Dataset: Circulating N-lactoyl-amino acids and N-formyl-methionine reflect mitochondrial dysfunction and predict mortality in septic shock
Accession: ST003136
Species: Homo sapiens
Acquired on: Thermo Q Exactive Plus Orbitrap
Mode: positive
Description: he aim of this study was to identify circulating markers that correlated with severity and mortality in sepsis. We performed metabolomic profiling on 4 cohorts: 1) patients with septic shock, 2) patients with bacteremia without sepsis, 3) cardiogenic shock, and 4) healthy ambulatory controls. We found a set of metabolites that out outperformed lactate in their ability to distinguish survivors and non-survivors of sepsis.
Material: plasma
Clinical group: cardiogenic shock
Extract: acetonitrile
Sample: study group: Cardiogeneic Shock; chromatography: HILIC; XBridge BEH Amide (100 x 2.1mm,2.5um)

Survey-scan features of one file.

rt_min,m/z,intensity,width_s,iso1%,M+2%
1.41,123.079,2.8e8,4,-,-
1.41,124.087,1.8e8,5,-,-
1.41,98.071,8.5e6,5,-,-
1.41,139.074,4.7e6,5,-,-
1.41,137.095,1.4e6,5,-,-
1.47,163.133,3.4e7,7,-,-
1.47,107.070,5.1e6,7,-,-
1.47,80.049,1.3e6,5,-,-
1.47,581.239,1.2e6,5,47,-
1.48,834.599,2.1e7,7,51,29
1.48,365.116,1.3e7,6,17,4
1.48,792.589,7.7e6,6,48,-
1.48,832.584,5.1e6,6,53,-
1.48,818.604,4.1e6,6,50,-
1.48,790.574,3.0e6,6,48,-
1.48,820.619,2.7e6,6,47,-
1.48,830.568,1.4e6,6,59,-
1.48,816.590,1.1e6,5,58,-
1.48,149.117,1.1e6,7,-,-
1.50,806.569,6.9e7,6,51,-
1.50,810.600,5.9e7,7,51,22
1.50,808.583,3.7e7,6,44,-
1.50,794.604,1.3e7,7,48,25
1.50,766.574,1.1e7,7,47,-
1.50,768.589,1.0e7,7,45,23
1.50,89.617,4.1e6,6,-,-
1.50,90.065,3.2e6,6,-,-
1.50,89.728,1.8e6,5,-,-
1.50,90.176,1.5e6,7,-,-
1.50,89.841,1.5e6,5,-,-
1.50,804.553,1.4e6,7,54,-
1.50,796.583,1.3e6,7,67,-
1.52,782.569,1.2e8,7,49,-
1.52,780.553,1.3e7,7,49,-
1.52,86.950,7.3e6,6,-,-
1.52,87.062,3.5e6,6,10,-
1.52,87.510,1.1e6,5,-,-
1.54,784.582,5.0e7,7,42,-
1.54,152.070,2.9e7,6,8,-
1.54,84.284,9.6e6,7,-,-
1.54,756.553,7.6e6,7,45,-
1.54,742.574,3.0e6,8,44,-
1.54,87.174,2.1e6,7,-,-
1.56,758.569,1.6e8,8,47,27
1.56,786.599,5.1e7,9,46,14
1.56,744.589,2.2e6,9,46,-
1.56,772.584,1.7e6,8,46,28
1.56,730.537,1.6e6,7,48,-
1.56,744.553,1.1e6,8,49,-
1.58,732.553,5.5e6,7,38,-
1.58,84.508,1.6e6,8,-,-
1.60,185.082,1.2e8,6,11,-
1.60,195.087,3.3e6,6,9,-
1.60,734.568,2.2e6,8,41,11
1.60,186.079,1.7e6,6,11,-
1.62,403.360,1.2e7,6,25,4
1.62,426.357,7.1e6,5,30,-
1.62,400.342,6.1e6,5,26,-
1.62,424.342,4.6e6,5,26,-
1.62,114.091,4.6e6,5,6,-
1.62,146.063,4.2e6,6,-,-
1.62,184.073,2.7e6,17,-,-
1.62,774.563,1.7e6,6,45,-
1.62,398.326,1.6e6,5,21,-
1.62,306.081,1.5e6,5,18,66
1.62,275.039,1.3e6,5,11,47
1.62,428.374,1.3e6,5,37,-
1.62,273.134,1.3e6,6,12,-
1.64,212.082,5.7e7,7,14,1
1.64,381.367,1.5e7,6,22,3
1.64,703.574,1.4e7,6,44,11
1.64,701.558,1.3e7,6,47,-
1.64,675.543,3.7e6,5,38,11
1.64,105.037,2.6e6,7,4,5
1.64,729.589,2.4e6,5,51,-
1.64,811.665,2.4e6,6,59,-
1.64,372.310,1.7e6,5,23,-
1.64,464.282,1.5e6,6,37,-
1.64,517.330,1.4e6,6,-,-
1.64,229.108,1.3e6,7,15,-
1.64,785.648,1.2e6,6,56,-
1.66,370.295,4.2e6,5,21,-
1.66,568.339,3.7e6,6,36,-
1.66,480.344,3.2e6,6,28,-
1.66,299.139,2.4e6,6,21,-
1.66,583.254,2.4e6,6,34,6
1.68,524.371,6.7e7,7,29,5
1.68,544.339,1.9e7,6,30,-
1.68,546.355,4.4e6,6,29,-
1.68,358.295,1.1e6,6,21,-
1.70,522.355,3.8e7,5,28,-
1.70,510.355,2.8e6,6,22,-
1.70,114.091,2.5e6,9,-,-
1.70,368.279,2.4e6,6,23,-
1.70,542.323,1.9e6,6,32,-
1.70,356.279,1.3e6,6,-,-
1.72,496.340,2.2e8,6,27,4
1.72,520.339,6.8e7,6,28,-
1.72,100.075,1.5e7,5,-,-
1.72,344.279,3.0e6,5,22,-
